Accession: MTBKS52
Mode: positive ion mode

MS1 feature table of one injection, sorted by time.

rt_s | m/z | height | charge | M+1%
456 | 151.114 | 5.6e1 | - | -
456 | 267.061 | 5.3e1 | - | -
456 | 700.364 | 3.4e1 | - | -
456 | 597.273 | 3.1e1 | - | -
456 | 1049.550 | 2.9e1 | - | -
456 | 301.242 | 2.6e1 | - | -
456 | 197.147 | 1.7e1 | - | -
456 | 171.104 | 6.3e1 | - | -
456 | 426.155 | 5.1e1 | - | -
456 | 214.151 | 3.4e1 | - | -
456 | 1102.443 | 2.6e1 | - | -
456 | 117.069 | 1.7e1 | - | -
457 | 435.321 | 1.6e1 | - | -
457 | 612.253 | 7.2e1 | - | -
458 | 323.075 | 3.0e1 | - | -
459 | 269.169 | 3.8e1 | - | -
459 | 141.961 | 1.9e1 | - | -
460 | 112.019 | 2.7e1 | - | -
460 | 158.003 | 2.2e1 | - | -
460 | 569.328 | 1.8e1 | - | -
461 | 440.165 | 1.7e1 | - | -
461 | 120.089 | 1.6e1 | - | -
461 | 139.990 | 1.5e1 | - | -
461 | 137.134 | 8.8e1 | - | -
461 | 119.090 | 8.8e1 | - | -
461 | 487.208 | 8.6e1 | - | -
461 | 750.252 | 6.3e1 | - | -
461 | 452.195 | 5.3e1 | - | -
461 | 121.107 | 4.2e1 | - | -
461 | 752.267 | 3.2e1 | - | -
461 | 167.141 | 2.2e1 | - | -
461 | 113.098 | 2.0e1 | - | -
461 | 141.096 | 1.9e1 | - | -
462 | 454.249 | 5.1e1 | - | -
462 | 105.076 | 4.0e1 | - | -
462 | 115.078 | 1.8e1 | - | -
462 | 273.073 | 4.5e1 | - | -
462 | 310.082 | 3.5e1 | - | -
462 | 137.096 | 1.5e1 | - | -
463 | 501.165 | 2.0e1 | - | -
463 | 268.072 | 3.5e1 | - | -
465 | 112.023 | 3.2e1 | - | -
466 | 102.017 | 1.5e1 | - | -
468 | 186.956 | 3.7e1 | - | -
469 | 113.969 | 6.1e1 | - | -
469 | 467.255 | 1.7e1 | - | -
469 | 130.012 | 1.6e1 | - | -
469 | 853.128 | 1.6e1 | - | -
470 | 111.524 | 1.5e1 | - | -
470 | 139.990 | 1.6e1 | - | -
470 | 102.021 | 1.6e1 | - | -
471 | 130.970 | 6.3e1 | - | -
472 | 141.963 | 4.4e1 | - | -
472 | 100.513 | 1.8e1 | - | -
472 | 169.980 | 1.7e1 | - | -
473 | 186.959 | 4.2e1 | - | -
473 | 115.970 | 1.9e1 | - | -
473 | 110.020 | 2.3e1 | - | -
474 | 505.253 | 2.3e1 | - | -
475 | 680.230 | 2.2e1 | - | -
475 | 154.990 | 2.2e1 | - | -
476 | 607.264 | 6.2e1 | - | -
476 | 111.985 | 2.2e1 | - | -
476 | 566.268 | 4.5e1 | - | -
476 | 283.232 | 3.5e1 | - | -
476 | 640.204 | 1.7e1 | - | -
477 | 638.189 | 7.8e1 | - | -
477 | 531.256 | 6.6e1 | - | -
478 | 485.262 | 2.7e1 | - | -
478 | 505.244 | 1.9e1 | - | -
478 | 680.215 | 1.8e1 | - | -
479 | 115.974 | 1.5e1 | - | -
480 | 128.956 | 5.7e1 | - | -
481 | 139.989 | 1.9e1 | - | -
482 | 130.014 | 1.6e1 | - | -
482 | 102.019 | 1.6e1 | - | -
483 | 141.960 | 4.1e1 | - | -
484 | 171.989 | 1.7e1 | - | -
484 | 301.245 | 1.9e1 | - | -
486 | 112.020 | 4.5e1 | - | -
486 | 141.964 | 4.5e1 | - | -
486 | 169.973 | 1.9e1 | - | -
487 | 467.251 | 1.5e1 | - | -
487 | 113.970 | 5.2e1 | - | -
488 | 100.514 | 1.7e1 | - | -
489 | 110.024 | 2.5e1 | - | -
489 | 149.025 | 2.5e1 | - | -
489 | 130.014 | 1.7e1 | - | -
490 | 115.967 | 1.5e1 | - | -
490 | 184.988 | 1.5e1 | - | -
491 | 154.988 | 2.9e1 | - | -
492 | 186.955 | 5.0e1 | - | -
493 | 139.994 | 1.9e1 | - | -
496 | 113.969 | 6.3e1 | - | -
496 | 169.977 | 1.9e1 | - | -
497 | 228.191 | 8.1e1 | - | -
498 | 112.963 | 2.1e1 | - | -
499 | 158.004 | 3.5e1 | - | -
499 | 115.970 | 2.2e1 | - | -
500 | 130.014 | 2.3e1 | - | -
